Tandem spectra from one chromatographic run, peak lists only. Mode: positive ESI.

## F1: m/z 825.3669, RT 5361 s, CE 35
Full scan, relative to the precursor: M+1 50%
271.0558 100
272.1581 56
273.0776 13
313.1433 6
676.4650 4
694.1653 83
695.3635 29

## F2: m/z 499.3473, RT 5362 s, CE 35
184.1197 20
185.1329 15
186.2056 13
187.0833 4
425.2513 3
437.5016 3
441.2213 3
456.2203 3
478.4153 4
479.4943 5
480.5064 17
481.4184 100

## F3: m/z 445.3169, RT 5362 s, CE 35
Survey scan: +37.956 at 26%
192.2256 5
207.0515 4
207.9800 3
231.2647 4
235.2015 3
244.2932 4
245.1523 6
247.0565 6
263.1028 4
287.2890 4
310.8065 4
313.1714 6
323.1912 5
327.2180 4
328.7152 7
333.2437 4
335.3652 5
341.2503 8
344.2291 5
345.1871 6
356.6543 4
359.1962 4
360.9700 4
371.3059 12
372.1245 7
381.2234 5
383.2756 5
385.2063 5
399.1882 14
401.1002 6
409.4073 19
413.4182 8
415.1172 5
427.2961 100
429.2085 36

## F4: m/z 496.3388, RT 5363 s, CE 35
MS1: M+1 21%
184.0542 45
185.0823 4
478.4064 100
479.4116 54

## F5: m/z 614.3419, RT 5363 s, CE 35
180.8513 5
227.2251 6
263.1427 7
271.0170 7
276.9410 9
289.2996 10
296.3555 5
307.3518 6
310.1249 5
321.9446 5
322.9863 6
367.3753 5
383.3734 6
413.1946 12
429.2211 12
435.0814 6
441.2676 6
477.2665 6
499.3492 7
501.4622 6
503.3286 6
510.8900 7
513.5810 7
521.2518 6
539.4742 10
540.4894 5
553.7117 6
554.7043 9
567.7994 14
569.5573 6
577.5414 10
578.5027 13
587.2418 5
595.4153 100
596.4581 37
597.3848 12

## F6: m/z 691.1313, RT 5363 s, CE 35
249.1603 4
270.2323 6
319.1447 4
365.3194 5
407.0798 4
441.3480 31
459.2045 3
465.2332 5
476.2569 7
483.4114 3
491.4194 100
507.3608 7
519.4158 5
529.5892 7
547.5564 3
556.4171 3
557.4886 4
603.4850 5
616.5908 3
631.6902 5
632.4319 4
644.8474 5
654.6386 3
672.4842 32
673.2797 13
676.4559 4

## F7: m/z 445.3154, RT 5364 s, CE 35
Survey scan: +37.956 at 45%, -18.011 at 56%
165.2076 3
178.1808 4
211.0815 4
215.1828 5
216.1062 4
232.0893 5
237.1863 5
244.2376 19
267.2864 3
273.1986 5
283.2810 4
297.2119 4
305.1819 4
311.0690 6
313.3027 5
317.3841 5
325.3603 4
341.0222 4
343.1588 4
345.2922 4
353.2061 5
355.3826 5
356.8234 3
371.2001 5
371.8654 19
385.3633 7
391.2274 4
392.3233 4
399.4167 9
404.0695 4
409.3947 27
411.3018 7
416.1113 13
427.3628 100
428.7868 24
435.9296 9

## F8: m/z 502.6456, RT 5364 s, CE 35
215.1004 12
216.1591 6
269.2391 9
302.7182 8
315.7760 5
328.1035 6
332.1720 10
336.3703 17
338.3062 9
347.3350 7
368.3928 7
370.2404 5
372.2175 12
373.0996 5
374.3843 22
382.2976 7
385.1082 6
400.1553 17
410.3034 29
432.4218 5
439.3000 17
442.1993 30
443.4752 23
451.9449 7
456.1993 8
457.4256 5
460.5183 5
461.2177 5
467.4433 10
471.1903 18
474.4103 6
481.2039 5
484.3494 100
485.4569 26
487.2125 9
493.5214 5

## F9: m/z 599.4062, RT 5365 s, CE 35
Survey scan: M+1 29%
203.1683 6
209.2408 11
221.1579 30
247.2908 8
263.2091 7
281.1815 5
291.3388 6
299.2932 6
313.3235 6
321.3816 6
323.3162 6
327.3294 5
335.2648 5
339.7371 4
359.2573 5
363.3038 5
371.4186 6
377.1752 9
381.0353 4
391.3736 13
415.4775 6
419.3493 7
423.4124 10
425.3386 4
461.3749 4
488.7979 4
489.5105 10
493.2484 4
507.3475 92
525.4177 6
545.4877 7
552.7444 10
553.6757 7
563.4447 20
580.7043 8
581.5134 100

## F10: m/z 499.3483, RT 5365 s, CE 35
184.1049 30
185.1092 10
186.0187 18
335.3010 3
427.4424 4
439.4341 4
471.5686 3
479.4951 15
480.4191 45
481.5263 100
489.9662 4

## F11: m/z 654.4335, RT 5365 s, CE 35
239.1798 13
257.2593 6
313.3559 18
495.4473 100
512.9200 8
513.5483 9
593.2418 5
595.2401 5
611.3094 4
635.6130 37
636.4517 26

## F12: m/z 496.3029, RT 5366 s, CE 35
184.0873 33
478.4178 100

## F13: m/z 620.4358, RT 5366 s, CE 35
265.1746 4
277.2306 8
299.2791 5
321.1268 11
403.2678 4
491.1492 9
559.4080 6
560.3381 5
561.2086 4
577.6242 4
585.0812 3
589.4861 4
601.5948 12
602.9042 48
603.5286 100

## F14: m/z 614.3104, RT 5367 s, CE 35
207.1400 9
243.0966 11
252.9807 8
285.3076 8
287.1839 18
289.2413 17
293.2579 11
302.2976 8
325.3523 8
331.1123 15
335.2499 8
367.3377 17
368.1414 8
372.2975 8
427.4376 12
442.2441 13
466.6663 16
473.5031 8
481.5405 8
485.5040 9
503.5612 9
509.3359 10
522.5121 9
539.4480 11
540.3422 9
541.5557 9
543.6827 14
553.3032 20
568.5850 16
569.6191 18
577.4921 10
578.4417 12
587.3898 8
595.5568 100
596.5569 75
605.8104 11

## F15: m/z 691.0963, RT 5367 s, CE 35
312.9061 5
366.0385 4
371.4504 6
372.9795 4
392.6572 4
401.2713 5
421.4642 7
440.8484 15
441.4720 23
464.1504 5
478.5656 6
485.2562 4
491.3336 100
504.1762 6
518.3832 4
525.9345 8
527.3138 7
540.3690 7
543.1491 5
545.6957 7
547.5978 7
549.5200 9
559.2364 5
567.6390 6
582.4024 5
589.3148 4
594.1189 4
606.6020 4
614.9858 5
627.2500 4
629.3697 7
633.6516 5
644.3463 5
655.6271 5
672.4567 36
673.5526 11

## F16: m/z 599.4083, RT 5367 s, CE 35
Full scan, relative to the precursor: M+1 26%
211.1798 7
221.2369 31
223.2458 5
233.1040 5
235.2367 4
247.2801 4
259.2813 6
261.2893 4
262.9077 8
273.1797 6
281.2152 4
284.9226 5
299.1959 11
315.0833 4
364.3390 6
365.3777 5
367.2005 6
373.4375 5
377.3988 6
387.3177 16
391.2623 17
405.2690 13
413.4089 6
419.4459 4
423.3401 6
425.4099 4
431.3355 4
441.3340 8
467.4891 4
489.5379 6
507.3867 100
525.5895 6
553.5437 5
563.5196 13
580.7374 23
581.4860 53

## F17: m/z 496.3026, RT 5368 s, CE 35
184.0141 32
478.4809 100

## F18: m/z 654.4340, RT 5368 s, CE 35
239.2232 10
257.1123 6
313.3721 15
495.5048 100
513.3544 19
611.4575 4
635.6073 35
636.5573 27

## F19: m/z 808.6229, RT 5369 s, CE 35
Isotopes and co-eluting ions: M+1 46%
313.3724 9
419.3986 18
496.4553 100

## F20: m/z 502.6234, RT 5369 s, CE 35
210.0761 6
216.1843 8
218.2099 5
268.0828 8
271.7274 7
275.1461 7
287.0887 6
318.3110 10
321.2683 10
323.0248 9
352.0145 7
368.2681 6
374.4196 6
375.4464 11
392.4219 13
408.8431 9
412.2947 9
414.4328 11
421.3009 12
428.7707 7
429.4238 5
430.2469 13
442.1848 7
443.3214 27
444.3047 5
453.1337 8
459.3151 9
466.9459 5
467.7691 10
470.1156 11
471.2411 19
473.9725 9
474.5756 10
484.2453 100
485.4024 52
493.7587 7

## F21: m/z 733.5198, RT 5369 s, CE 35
221.0069 13
223.1758 7
299.2387 10
337.3735 10
390.2436 6
416.4669 9
433.3994 7
465.3644 6
507.5740 20
513.1765 9
514.6860 7
525.4358 52
535.4533 10
547.9636 6
549.6788 10
553.6586 8
559.4041 9
561.7368 16
562.5601 10
570.5426 6
571.5033 8
599.4888 42
607.4553 9
621.2962 6
623.5918 9
641.6448 6
659.3966 9
673.6578 16
681.2477 8
686.6208 7
687.3524 6
689.5892 7
714.6125 26
715.7006 100
718.6585 7
724.7547 7

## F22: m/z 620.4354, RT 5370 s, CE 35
277.2515 9
309.1923 3
321.2862 5
491.3858 5
559.4577 6
561.3825 5
593.6186 4
601.5233 7
602.7562 21
603.3657 100

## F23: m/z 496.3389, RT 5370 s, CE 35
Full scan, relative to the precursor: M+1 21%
184.0492 41
185.0524 12
186.1408 7
479.3764 100
480.4273 74

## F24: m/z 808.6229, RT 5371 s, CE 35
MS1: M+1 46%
313.2976 7
419.4166 15
496.4462 100

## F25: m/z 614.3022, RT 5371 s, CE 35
239.2343 11
267.2115 9
317.3501 6
359.0481 12
360.1115 7
376.1382 7
387.3918 9
398.3043 11
406.9261 7
411.3076 9
441.4274 7
443.3223 8
447.3027 9
449.3376 7
464.0994 11
470.2958 8
479.4901 6
483.2747 7
487.5384 9
525.2175 9
531.5029 15
536.5273 6
547.3417 7
553.5496 6
555.4938 13
559.5880 6
565.3107 9
570.7829 12
571.7363 9
577.9572 10
579.1309 8
582.4711 14
591.3480 8
595.5052 100
596.5079 58
597.5615 6

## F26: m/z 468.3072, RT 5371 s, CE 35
294.2771 3
407.2386 9
419.1525 3
436.1009 4
450.2937 100
451.2847 3
459.3863 3

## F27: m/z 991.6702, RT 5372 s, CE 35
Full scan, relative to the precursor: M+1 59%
478.4253 33
496.4453 100
510.4487 6
599.3904 7

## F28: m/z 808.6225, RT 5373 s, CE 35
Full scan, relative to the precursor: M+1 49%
313.3073 9
419.3486 14
420.3446 5
496.4254 100
497.4554 31

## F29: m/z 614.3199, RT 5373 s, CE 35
248.1501 7
253.0214 9
280.0007 14
323.1159 7
339.3729 9
347.2028 7
350.8303 8
371.3321 6
379.3494 6
381.1885 12
393.3349 10
409.0942 7
415.3842 12
436.3574 6
441.4618 8
454.3355 7
458.4822 8
466.2778 8
474.4910 15
496.4066 6
500.1976 7
509.4106 6
510.5186 8
523.3040 7
524.3501 9
525.5859 12
551.3255 20
554.1758 8
568.4891 6
569.4928 20
577.5486 8
582.5726 7
590.7945 7
595.4157 76
596.3705 100
597.4078 7

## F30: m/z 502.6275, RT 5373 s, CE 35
203.9889 4
248.0614 5
268.0513 7
310.1314 15
315.3805 5
329.2133 6
333.2415 9
334.2659 6
335.2694 5
348.3141 14
349.1934 7
356.3862 8
364.4102 9
372.2574 8
377.0534 5
383.7440 10
412.4433 17
414.2892 7
415.3054 9
423.1012 5
424.2944 7
426.0688 7
433.0898 7
439.1979 15
440.3015 7
442.3062 23
443.3487 38
444.3503 11
447.4789 12
449.0939 5
453.2744 12
470.3051 7
471.6501 10
484.3718 100
485.5522 51
486.7276 15

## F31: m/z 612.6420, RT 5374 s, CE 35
270.0851 12
291.3510 11
301.3687 6
308.1462 6
337.2667 8
345.2867 8
353.4181 8
357.3188 6
377.4417 16
384.6790 6
394.2985 6
410.3370 7
412.3868 8
424.3578 8
434.0916 6
438.3747 7
462.4196 7
465.4626 15
513.4593 12
519.1316 7
528.4082 6
534.4382 20
538.3506 11
552.2494 6
554.6255 10
558.7168 7
563.2734 16
564.5136 8
567.6092 6
568.3079 10
577.3091 29
580.2341 16
581.5777 25
589.8428 14
594.3560 100
595.4445 37

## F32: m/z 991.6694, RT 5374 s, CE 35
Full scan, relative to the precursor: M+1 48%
478.5189 40
496.4954 100
510.4593 8
599.4202 7

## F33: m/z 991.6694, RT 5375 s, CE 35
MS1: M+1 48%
478.3969 36
479.5290 6
496.4036 100
497.4790 17
510.3541 7
599.3467 8

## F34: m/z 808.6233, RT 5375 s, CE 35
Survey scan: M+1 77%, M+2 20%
313.3694 10
419.3715 16
496.4137 100
497.4747 29

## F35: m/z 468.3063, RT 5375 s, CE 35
296.3440 4
407.1761 5
426.8734 3
450.1886 100
450.8673 4

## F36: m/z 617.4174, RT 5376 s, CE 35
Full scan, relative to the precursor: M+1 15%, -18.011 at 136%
203.0919 8
221.0014 26
222.0575 6
286.7202 10
287.3522 9
293.2578 8
317.3515 7
319.3794 7
327.3371 6
349.4086 15
363.0941 8
373.3356 11
409.2883 18
423.4678 9
445.3820 6
453.3431 15
483.4982 8
497.5064 11
498.3581 8
517.2720 10
519.3303 10
524.5230 12
525.3533 21
529.6307 9
537.6508 10
541.6284 6
543.3947 7
558.2225 10
566.8965 11
573.6585 12
574.3203 7
581.5732 11
582.3297 7
598.6075 40
599.5761 100
600.5529 11

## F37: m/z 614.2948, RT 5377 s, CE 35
277.1552 21
289.3163 16
318.8510 11
353.6546 9
381.2888 9
413.3279 9
417.3925 15
423.2375 11
441.3835 10
450.8396 14
458.2609 11
501.4835 11
506.5222 10
521.4744 17
522.4952 13
524.3271 11
528.3116 16
529.4543 10
539.4191 20
543.4225 16
553.5831 26
554.4651 15
555.3495 25
556.3969 17
567.3356 17
568.5087 10
569.3253 10
570.5110 13
572.8538 9
577.5772 16
579.1095 22
581.4523 26
586.3488 10
595.4966 88
596.4963 100
597.4509 13

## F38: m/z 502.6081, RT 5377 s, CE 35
153.1933 14
190.9844 13
196.9926 8
199.2441 9
214.0369 11
216.0980 8
225.8138 8
229.1164 7
251.2164 9
264.1934 8
284.2066 8
300.3534 21
314.0936 10
332.3640 8
335.3890 13
340.1324 18
345.3074 8
347.1416 17
351.9198 14
356.3444 23
374.3230 11
378.4384 10
385.4283 12
402.2265 7
410.4995 16
425.1566 18
428.4601 13
443.4149 50
453.8098 13
457.4364 30
461.0487 9
466.4006 25
470.3421 33
474.6603 10
484.4028 100
485.2956 41

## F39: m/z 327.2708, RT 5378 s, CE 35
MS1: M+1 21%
111.0635 3
128.9665 4
155.1297 3
198.1566 3
214.2342 5
228.1763 5
234.0007 4
249.2701 3
250.2704 6
269.0196 12
282.3379 6
292.3301 5
299.3678 3
300.3459 7
310.3660 100

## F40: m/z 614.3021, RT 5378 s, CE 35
193.9723 16
215.2310 17
309.3856 17
343.2946 16
356.2805 20
368.3685 17
369.2944 22
374.9637 15
382.3344 18
398.1285 28
406.3405 20
416.5121 26
432.4107 16
457.1505 15
479.3675 18
495.5681 18
510.4413 18
525.1652 15
532.8093 14
538.4730 14
539.8017 17
543.0357 14
545.6186 20
549.7963 19
553.8769 38
554.8847 29
569.1690 18
572.4727 14
577.4035 14
578.4673 24
585.2307 16
591.2811 16
594.5140 27
595.5228 100
596.5666 58
597.4550 22

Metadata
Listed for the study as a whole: Petroselinum crispum, blank sample
Acquired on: LTQ-FT (Thermo Fisher Scientific)
This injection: cultivar: Paramount; organism: Petroselinum crispum; tissue: shoot; treatment: cultivation shelf grown
Project: LC-MS analysis of parsley
